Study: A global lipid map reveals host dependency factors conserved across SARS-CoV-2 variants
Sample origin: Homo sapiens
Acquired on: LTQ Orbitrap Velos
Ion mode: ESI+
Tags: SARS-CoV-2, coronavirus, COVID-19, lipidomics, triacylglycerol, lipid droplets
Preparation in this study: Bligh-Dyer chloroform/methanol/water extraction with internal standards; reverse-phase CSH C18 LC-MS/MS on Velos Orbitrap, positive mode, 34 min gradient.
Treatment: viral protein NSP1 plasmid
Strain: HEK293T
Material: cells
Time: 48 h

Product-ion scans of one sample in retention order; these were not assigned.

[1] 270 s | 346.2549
mass/charge & Int. \\
119.105 & 11 \\
123.083 & 8 \\
163.875 & 5 \\
183.106 & 4 \\
197.108 & 5 \\
200.176 & 21 \\
204.026 & 7 \\
210.085 & 6 \\
227.213 & 27 \\
229.271 & 13 \\
230.266 & 5 \\
233.109 & 4 \\
241.025 & 45 \\
243.309 & 14 \\
253.186 & 8 \\
264.131 & 4 \\
271.257 & 6 \\
283.067 & 9 \\
284.289 & 28 \\
285.323 & 50 \\
298.307 & 8 \\
303.216 & 3 \\
305.166 & 75 \\
323.132 & 5 \\
326.836 & 13 \\
327.669 & 10 \\
328.336 & 100 \\
329.103 & 22 \\

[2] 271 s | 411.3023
mass/charge & Int. \\
117.004 & 100 \\
201.146 & 7 \\
212.148 & 3 \\
224.940 & 8 \\
241.190 & 4 \\
247.190 & 2 \\
260.162 & 16 \\
264.130 & 3 \\
269.224 & 3 \\
284.068 & 8 \\
293.696 & 3 \\
305.203 & 3 \\
309.193 & 3 \\
325.119 & 3 \\
326.188 & 8 \\
327.324 & 2 \\
329.178 & 4 \\
349.277 & 4 \\
351.192 & 5 \\
367.288 & 4 \\
369.052 & 2 \\
375.317 & 2 \\
393.360 & 17 \\
402.727 & 8 \\

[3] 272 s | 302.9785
mass/charge & Int. \\
109.142 & 10 \\
122.080 & 6 \\
147.174 & 4 \\
153.130 & 8 \\
163.157 & 5 \\
172.187 & 9 \\
173.215 & 34 \\
175.088 & 6 \\
178.104 & 5 \\
198.222 & 9 \\
199.144 & 14 \\
211.228 & 5 \\
221.173 & 14 \\
224.228 & 8 \\
227.188 & 8 \\
233.263 & 12 \\
237.073 & 13 \\
240.265 & 6 \\
241.260 & 9 \\
243.175 & 10 \\
245.133 & 39 \\
257.289 & 11 \\
257.985 & 13 \\
266.182 & 18 \\
267.260 & 18 \\
271.203 & 7 \\
284.209 & 100 \\
285.203 & 67 \\

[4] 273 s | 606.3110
mass/charge & Int. \\
95.085 & 6 \\
97.986 & 5 \\
106.066 & 100 \\
115.865 & 4 \\
154.879 & 4 \\
157.123 & 4 \\
164.071 & 23 \\
183.962 & 4 \\
199.124 & 44 \\
215.900 & 4 \\
239.059 & 4 \\
257.130 & 6 \\
271.336 & 4 \\
281.865 & 4 \\
282.086 & 4 \\
309.068 & 4 \\
324.207 & 5 \\
388.168 & 27 \\
433.860 & 4 \\
467.697 & 4 \\
481.226 & 60 \\
516.625 & 5 \\
525.055 & 5 \\
578.235 & 6 \\

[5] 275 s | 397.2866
mass/charge & Int. \\
117.019 & 100 \\
229.186 & 2 \\
271.195 & 19 \\
291.326 & 3 \\
336.227 & 7 \\
337.368 & 3 \\
339.259 & 11 \\
361.131 & 2 \\
365.334 & 2 \\
379.343 & 4 \\
380.408 & 3 \\

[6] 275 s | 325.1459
mass/charge & Int. \\
142.882 & 100 \\
167.097 & 5 \\
207.167 & 3 \\
264.284 & 30 \\
267.051 & 4 \\
269.189 & 2 \\
279.111 & 2 \\
288.290 & 3 \\
307.272 & 11 \\

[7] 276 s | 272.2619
mass/charge & Int. \\
62.092 & 5 \\
104.068 & 66 \\
135.162 & 4 \\
183.112 & 5 \\
185.194 & 2 \\
195.185 & 27 \\
198.247 & 9 \\
209.949 & 10 \\
216.207 & 8 \\
227.138 & 4 \\
228.800 & 4 \\
235.274 & 5 \\
237.159 & 9 \\
254.237 & 100 \\

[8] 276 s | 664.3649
mass/charge & Int. \\
239.064 & 2 \\
406.697 & 3 \\
446.179 & 3 \\
468.196 & 3 \\
481.287 & 13 \\
482.182 & 5 \\
505.142 & 3 \\
552.324 & 2 \\
565.382 & 4 \\
579.212 & 5 \\
582.124 & 2 \\
590.492 & 2 \\
596.651 & 2 \\
605.284 & 23 \\
606.363 & 100 \\
607.345 & 7 \\
608.443 & 18 \\
620.553 & 4 \\
646.275 & 13 \\
647.443 & 5 \\

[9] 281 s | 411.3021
mass/charge & Int. \\
116.007 & 2 \\
117.087 & 100 \\
191.168 & 3 \\
260.108 & 3 \\
265.252 & 3 \\
277.285 & 4 \\
279.258 & 3 \\
285.354 & 3 \\
295.178 & 4 \\
311.366 & 3 \\
314.115 & 3 \\
326.250 & 7 \\
327.240 & 3 \\
351.169 & 7 \\
353.328 & 9 \\
369.197 & 11 \\
393.378 & 13 \\
402.124 & 9 \\

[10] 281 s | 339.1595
mass/charge & Int. \\
142.939 & 75 \\
265.254 & 3 \\
324.000 & 2 \\
339.160 & 100 \\

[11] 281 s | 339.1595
mass/charge & Int. \\
84.106 & 7 \\
109.065 & 7 \\
113.018 & 2 \\
123.114 & 9 \\
135.120 & 4 \\
138.937 & 4 \\
142.877 & 100 \\
149.141 & 3 \\
163.061 & 6 \\
179.152 & 4 \\
198.252 & 3 \\
247.288 & 31 \\
254.093 & 2 \\
265.319 & 70 \\
267.182 & 3 \\
275.293 & 4 \\
277.278 & 3 \\
279.323 & 7 \\
280.904 & 7 \\
292.342 & 4 \\
297.730 & 4 \\
303.287 & 13 \\
308.270 & 5 \\
321.325 & 57 \\
322.256 & 17 \\

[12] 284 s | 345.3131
mass/charge & Int. \\
119.123 & 52 \\
241.281 & 4 \\
242.292 & 6 \\
284.303 & 38 \\
284.914 & 2 \\
326.732 & 6 \\
327.395 & 100 \\

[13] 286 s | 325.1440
mass/charge & Int. \\
142.939 & 61 \\
264.234 & 22 \\
325.144 & 100 \\

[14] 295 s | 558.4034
mass/charge & Int. \\
191.083 & 9 \\
201.156 & 22 \\
238.149 & 9 \\
259.193 & 9 \\
285.296 & 8 \\
295.172 & 6 \\
316.951 & 15 \\
328.097 & 6 \\
357.253 & 9 \\
358.701 & 6 \\
375.999 & 8 \\
377.031 & 13 \\
391.153 & 13 \\
425.039 & 10 \\
429.259 & 6 \\
435.973 & 7 \\
457.366 & 48 \\
461.090 & 19 \\
483.851 & 6 \\
490.588 & 17 \\
499.357 & 11 \\
500.397 & 16 \\
514.951 & 17 \\
527.467 & 7 \\
540.308 & 28 \\
541.352 & 100 \\
542.114 & 6 \\
542.888 & 16 \\

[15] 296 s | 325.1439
mass/charge & Int. \\
102.092 & 2 \\
106.066 & 8 \\
142.939 & 100 \\
264.234 & 78 \\
325.144 & 75 \\

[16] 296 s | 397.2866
mass/charge & Int. \\
117.108 & 100 \\
271.173 & 51 \\
336.223 & 9 \\
339.285 & 11 \\
361.387 & 5 \\
365.209 & 2 \\
379.382 & 7 \\
380.249 & 3 \\

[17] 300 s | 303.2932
mass/charge & Int. \\
105.034 & 12 \\
105.070 & 5 \\
106.075 & 2 \\
118.048 & 2 \\
156.966 & 3 \\
174.976 & 2 \\
190.955 & 2 \\
221.773 & 2 \\
225.092 & 6 \\
240.233 & 18 \\
240.814 & 2 \\
241.238 & 33 \\
242.240 & 100 \\
250.770 & 2 \\
260.724 & 2 \\
303.290 & 41 \\

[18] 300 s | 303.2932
mass/charge & Int. \\
240.218 & 18 \\
241.218 & 78 \\
242.197 & 100 \\

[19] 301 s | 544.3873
mass/charge & Int. \\
150.055 & 17 \\
160.096 & 16 \\
184.100 & 17 \\
215.103 & 15 \\
295.150 & 13 \\
301.995 & 18 \\
302.780 & 16 \\
319.009 & 23 \\
333.759 & 16 \\
337.186 & 14 \\
344.287 & 22 \\
365.107 & 13 \\
377.393 & 15 \\
381.670 & 13 \\
418.380 & 15 \\
450.334 & 41 \\
455.196 & 23 \\
456.993 & 17 \\
457.719 & 16 \\
467.424 & 21 \\
480.159 & 25 \\
482.272 & 19 \\
484.508 & 17 \\
486.209 & 18 \\
503.076 & 23 \\
526.435 & 59 \\
527.425 & 100 \\
532.803 & 53 \\

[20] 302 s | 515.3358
mass/charge & Int. \\
194.151 & 7 \\
241.209 & 8 \\
255.172 & 7 \\
293.191 & 8 \\
301.035 & 11 \\
313.732 & 8 \\
324.970 & 8 \\
343.047 & 16 \\
351.395 & 7 \\
377.433 & 31 \\
390.207 & 11 \\
427.350 & 13 \\
428.474 & 9 \\
435.251 & 8 \\
444.430 & 10 \\
455.506 & 13 \\
456.188 & 9 \\
457.349 & 10 \\
471.272 & 11 \\
473.494 & 10 \\
477.263 & 14 \\
483.439 & 11 \\
493.897 & 12 \\
496.596 & 68 \\
497.591 & 100 \\
498.460 & 29 \\
505.883 & 7 \\
506.542 & 17 \\

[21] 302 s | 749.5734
mass/charge & Int. \\
184.109 & 15 \\
264.709 & 15 \\
301.337 & 45 \\
339.213 & 16 \\
341.182 & 20 \\
343.281 & 15 \\
385.176 & 14 \\
437.463 & 44 \\
445.754 & 43 \\
470.478 & 15 \\
479.314 & 24 \\
493.137 & 16 \\
497.548 & 15 \\
507.171 & 82 \\
508.283 & 38 \\
544.340 & 23 \\
566.029 & 13 \\
566.957 & 30 \\
656.196 & 17 \\
661.555 & 27 \\
662.516 & 20 \\
667.440 & 36 \\
688.431 & 15 \\
689.337 & 21 \\
713.048 & 38 \\
731.771 & 100 \\
732.540 & 25 \\
734.713 & 51 \\

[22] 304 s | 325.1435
mass/charge & Int. \\
100.113 & 2 \\
106.066 & 25 \\
107.069 & 5 \\
142.940 & 88 \\
156.139 & 2 \\
199.124 & 3 \\
264.234 & 9 \\
325.144 & 100 \\

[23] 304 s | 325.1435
mass/charge & Int. \\
106.077 & 56 \\
107.145 & 5 \\
142.971 & 54 \\
156.115 & 15 \\
193.146 & 3 \\
199.166 & 9 \\
231.246 & 5 \\
242.121 & 13 \\
263.253 & 50 \\
264.258 & 100 \\
282.328 & 2 \\
283.231 & 2 \\
289.323 & 6 \\
306.271 & 5 \\
307.273 & 5 \\

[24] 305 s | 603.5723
mass/charge & Int. \\
133.022 & 21 \\
153.136 & 51 \\
155.159 & 17 \\
205.942 & 22 \\
247.282 & 21 \\
265.181 & 78 \\
301.271 & 82 \\
302.230 & 36 \\
303.277 & 63 \\
321.055 & 25 \\
323.294 & 78 \\
339.399 & 29 \\
364.434 & 19 \\
365.839 & 32 \\
421.053 & 25 \\
424.357 & 18 \\
436.917 & 22 \\
465.398 & 43 \\
510.449 & 26 \\
523.124 & 22 \\
542.336 & 39 \\
547.731 & 46 \\
550.669 & 18 \\
558.304 & 20 \\
559.327 & 30 \\
585.364 & 100 \\
586.353 & 33 \\
594.929 & 45 \\

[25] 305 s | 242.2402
mass/charge & Int. \\
106.106 & 39 \\
111.145 & 14 \\
142.103 & 38 \\
149.180 & 35 \\
150.125 & 22 \\
161.153 & 8 \\
182.008 & 3 \\
184.224 & 35 \\
199.208 & 17 \\
214.218 & 29 \\
225.149 & 100 \\
225.797 & 7 \\

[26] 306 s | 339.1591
mass/charge & Int. \\
83.106 & 6 \\
95.048 & 8 \\
123.114 & 3 \\
142.875 & 100 \\
151.152 & 3 \\
159.013 & 3 \\
163.152 & 11 \\
165.099 & 8 \\
177.200 & 3 \\
185.097 & 4 \\
191.106 & 5 \\
199.143 & 3 \\
226.287 & 4 \\
241.179 & 5 \\
247.124 & 9 \\
265.293 & 39 \\
275.296 & 4 \\
278.220 & 21 \\
279.242 & 12 \\
283.351 & 7 \\
293.132 & 3 \\
295.286 & 3 \\
303.270 & 17 \\
304.268 & 5 \\
307.275 & 4 \\
320.710 & 16 \\
321.337 & 34 \\
322.290 & 10 \\

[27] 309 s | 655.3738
mass/charge & Int. \\
142.939 & 46 \\
160.974 & 4 \\
164.922 & 23 \\
325.144 & 64 \\
339.160 & 100 \\
353.175 & 47 \\
355.990 & 4 \\
367.325 & 4 \\
382.709 & 4 \\
386.999 & 4 \\
418.304 & 5 \\
444.101 & 4 \\
445.100 & 8 \\
462.105 & 4 \\
471.089 & 6 \\
491.545 & 4 \\
501.709 & 4 \\
517.382 & 4 \\
552.948 & 4 \\

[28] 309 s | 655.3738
mass/charge & Int. \\
165.021 & 7 \\
294.260 & 6 \\
305.365 & 2 \\
325.128 & 34 \\
339.137 & 100 \\
353.210 & 18 \\
373.335 & 3 \\
375.231 & 4 \\
443.491 & 4 \\
445.094 & 96 \\
446.198 & 3 \\
455.049 & 4 \\
459.177 & 41 \\
471.155 & 3 \\
472.265 & 5 \\
473.133 & 7 \\
517.485 & 9 \\
529.422 & 3 \\
543.274 & 4 \\
544.274 & 7 \\
546.345 & 4 \\
563.359 & 3 \\
581.325 & 3 \\
593.388 & 8 \\
597.419 & 9 \\
599.391 & 5 \\
636.675 & 6 \\
638.000 & 8 \\

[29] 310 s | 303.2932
mass/charge & Int. \\
240.233 & 17 \\
241.237 & 31 \\
242.240 & 100 \\
303.292 & 45 \\

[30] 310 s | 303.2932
mass/charge & Int. \\
240.237 & 19 \\
241.270 & 52 \\
242.256 & 100 \\

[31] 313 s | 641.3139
mass/charge & Int. \\
142.939 & 27 \\
164.921 & 7 \\
325.144 & 100 \\
326.150 & 3 \\
339.159 & 86 \\
340.165 & 2 \\

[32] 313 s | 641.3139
mass/charge & Int. \\
164.835 & 3 \\
325.088 & 91 \\
326.108 & 5 \\
339.115 & 100 \\
340.110 & 8 \\
444.129 & 4 \\
445.113 & 94 \\
446.096 & 4 \\
459.091 & 11 \\
516.109 & 3 \\
623.458 & 2 \\

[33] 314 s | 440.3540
mass/charge & Int. \\
102.086 & 94 \\
146.131 & 28 \\
160.050 & 13 \\
201.235 & 11 \\
225.024 & 9 \\
226.010 & 12 \\
239.210 & 20 \\
247.183 & 10 \\
293.067 & 9 \\
305.144 & 9 \\
333.272 & 9 \\
334.131 & 29 \\
352.900 & 15 \\
354.088 & 9 \\
358.282 & 15 \\
366.033 & 13 \\
378.241 & 26 \\
382.245 & 36 \\
394.127 & 11 \\
396.320 & 23 \\
398.260 & 24 \\
399.266 & 38 \\
408.238 & 9 \\
416.946 & 9 \\
419.714 & 21 \\
421.340 & 17 \\
422.278 & 100 \\
423.194 & 29 \\

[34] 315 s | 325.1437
mass/charge & Int. \\
100.073 & 3 \\
107.135 & 3 \\
108.982 & 3 \\
121.837 & 3 \\
142.939 & 87 \\
264.233 & 19 \\
298.043 & 3 \\
298.082 & 3 \\
325.144 & 100 \\

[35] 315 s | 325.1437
mass/charge & Int. \\
105.123 & 4 \\
106.032 & 6 \\
119.053 & 5 \\
142.869 & 48 \\
156.063 & 3 \\
157.988 & 2 \\
159.027 & 6 \\
169.153 & 8 \\
197.026 & 5 \\
199.047 & 12 \\
210.758 & 4 \\
222.096 & 4 \\
225.113 & 4 \\
226.029 & 4 \\
237.242 & 8 \\
246.222 & 4 \\
263.286 & 17 \\
264.203 & 100 \\
264.985 & 21 \\
269.139 & 8 \\
278.194 & 5 \\
280.347 & 5 \\
293.304 & 9 \\
296.184 & 5 \\
297.269 & 3 \\
306.199 & 4 \\
307.148 & 30 \\
308.271 & 18 \\

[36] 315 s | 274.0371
mass/charge & Int. \\
107.050 & 15 \\
167.995 & 100 \\

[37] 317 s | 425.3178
mass/charge & Int. \\
117.052 & 100 \\
263.278 & 2 \\
279.267 & 4 \\
293.252 & 4 \\
321.335 & 3 \\
332.220 & 3 \\
339.279 & 3 \\
340.320 & 4 \\
353.260 & 3 \\
364.365 & 3 \\
365.360 & 7 \\
367.408 & 11 \\
369.187 & 3 \\
379.936 & 4 \\
389.207 & 3 \\
398.281 & 3 \\
406.442 & 2 \\
407.410 & 18 \\
408.372 & 16 \\
409.760 & 5 \\
416.391 & 3 \\

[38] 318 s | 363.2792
mass/charge & Int. \\
266.249 & 85 \\
302.226 & 100 \\
327.305 & 3 \\
363.279 & 20 \\

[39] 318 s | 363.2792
mass/charge & Int. \\
247.047 & 2 \\
266.212 & 10 \\
302.181 & 100 \\
327.295 & 11 \\

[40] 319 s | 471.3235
mass/charge & Int. \\
117.132 & 4 \\
331.690 & 3 \\
333.176 & 100 \\
392.694 & 3 \\
400.185 & 2 \\
404.495 & 2 \\
412.362 & 18 \\
413.213 & 94 \\
453.285 & 7 \\
454.282 & 14 \\
462.855 & 5 \\

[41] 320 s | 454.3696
mass/charge & Int. \\
102.065 & 100 \\
164.171 & 3 \\
175.202 & 3 \\
184.152 & 3 \\
199.250 & 13 \\
219.145 & 5 \\
240.868 & 7 \\
256.976 & 2 \\
257.846 & 2 \\
265.221 & 4 \\
306.008 & 2 \\
339.248 & 3 \\
349.266 & 2 \\
361.191 & 4 \\
366.718 & 7 \\
369.253 & 3 \\
373.263 & 3 \\
379.245 & 2 \\
394.254 & 10 \\
395.852 & 7 \\
411.239 & 3 \\
413.141 & 3 \\
418.458 & 2 \\
436.304 & 27 \\
437.373 & 80 \\
438.043 & 2 \\
450.005 & 3 \\

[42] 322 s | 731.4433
mass/charge & Int. \\
96.086 & 5 \\
106.066 & 28 \\
127.879 & 5 \\
142.940 & 5 \\
143.863 & 4 \\
184.074 & 10 \\
242.853 & 6 \\
278.855 & 29 \\
296.864 & 26 \\
315.139 & 6 \\
324.211 & 15 \\
330.163 & 6 \\
337.842 & 5 \\
339.159 & 33 \\
389.325 & 5 \\
414.314 & 6 \\
423.221 & 100 \\
436.351 & 6 \\
449.199 & 22 \\
455.247 & 19 \\
468.043 & 5 \\
475.076 & 75 \\
482.703 & 5 \\
574.287 & 18 \\
638.169 & 5 \\

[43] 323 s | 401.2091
mass/charge & Int. \\
149.082 & 4 \\
205.204 & 6 \\
217.249 & 3 \\
219.191 & 4 \\
227.104 & 4 \\
233.175 & 3 \\
253.261 & 6 \\
257.196 & 3 \\
269.260 & 3 \\
280.729 & 5 \\
287.191 & 3 \\
291.358 & 5 \\
313.381 & 7 \\
315.371 & 7 \\
322.197 & 4 \\
323.163 & 4 \\
330.020 & 3 \\
340.408 & 100 \\
341.327 & 16 \\
343.412 & 11 \\
355.418 & 3 \\
356.351 & 5 \\
360.323 & 9 \\
369.280 & 4 \\
370.775 & 6 \\
382.739 & 4 \\
383.391 & 53 \\
384.370 & 8 \\

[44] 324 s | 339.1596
mass/charge & Int. \\
81.098 & 3 \\
98.958 & 3 \\
111.102 & 3 \\
121.079 & 2 \\
142.848 & 100 \\
265.259 & 12 \\
279.265 & 4 \\
293.153 & 2 \\
297.188 & 5 \\
303.150 & 20 \\
304.286 & 6 \\
320.187 & 2 \\
321.244 & 22 \\
322.284 & 7 \\

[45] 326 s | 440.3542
mass/charge & Int. \\
116.138 & 3 \\
117.150 & 2 \\
146.175 & 3 \\
173.203 & 5 \\
233.269 & 2 \\
289.209 & 3 \\
311.058 & 3 \\
334.205 & 4 \\
335.133 & 10 \\
346.137 & 3 \\
347.100 & 2 \\
362.337 & 3 \\
378.444 & 3 \\
380.325 & 8 \\
397.449 & 5 \\
399.289 & 5 \\
404.483 & 4 \\
417.188 & 5 \\
421.270 & 4 \\
422.462 & 29 \\
423.367 & 100 \\
429.011 & 4 \\
431.094 & 2 \\

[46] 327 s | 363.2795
mass/charge & Int. \\
266.249 & 100 \\
302.226 & 56 \\
327.302 & 6 \\
363.279 & 16 \\

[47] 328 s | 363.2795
mass/charge & Int. \\
266.214 & 26 \\
302.196 & 100 \\
327.265 & 32 \\

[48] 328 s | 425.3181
mass/charge & Int. \\
117.078 & 100 \\
125.127 & 3 \\
200.119 & 3 \\
340.209 & 5 \\
341.324 & 2 \\
343.234 & 5 \\
358.426 & 3 \\
365.235 & 4 \\
367.407 & 10 \\
407.465 & 14 \\
408.450 & 15 \\

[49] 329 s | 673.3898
mass/charge & Int. \\
324.267 & 2 \\
423.217 & 21 \\
449.194 & 8 \\
455.227 & 24 \\
546.961 & 3 \\
548.258 & 100 \\
574.211 & 53 \\

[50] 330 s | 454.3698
mass/charge & Int. \\
102.097 & 100 \\
241.022 & 11 \\
256.936 & 2 \\
309.301 & 2 \\
351.240 & 4 \\
354.179 & 3 \\
361.141 & 2 \\
367.248 & 3 \\
369.260 & 3 \\
373.297 & 5 \\
396.434 & 6 \\
435.677 & 3 \\
436.397 & 15 \\
437.369 & 9 \\
445.384 & 9 \\

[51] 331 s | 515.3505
mass/charge & Int. \\
300.964 & 5 \\
339.219 & 3 \\
376.689 & 16 \\
377.371 & 100 \\
452.983 & 3 \\
454.451 & 2 \\
456.196 & 2 \\
457.213 & 7 \\
459.420 & 6 \\
496.724 & 6 \\
497.534 & 10 \\
498.383 & 4 \\
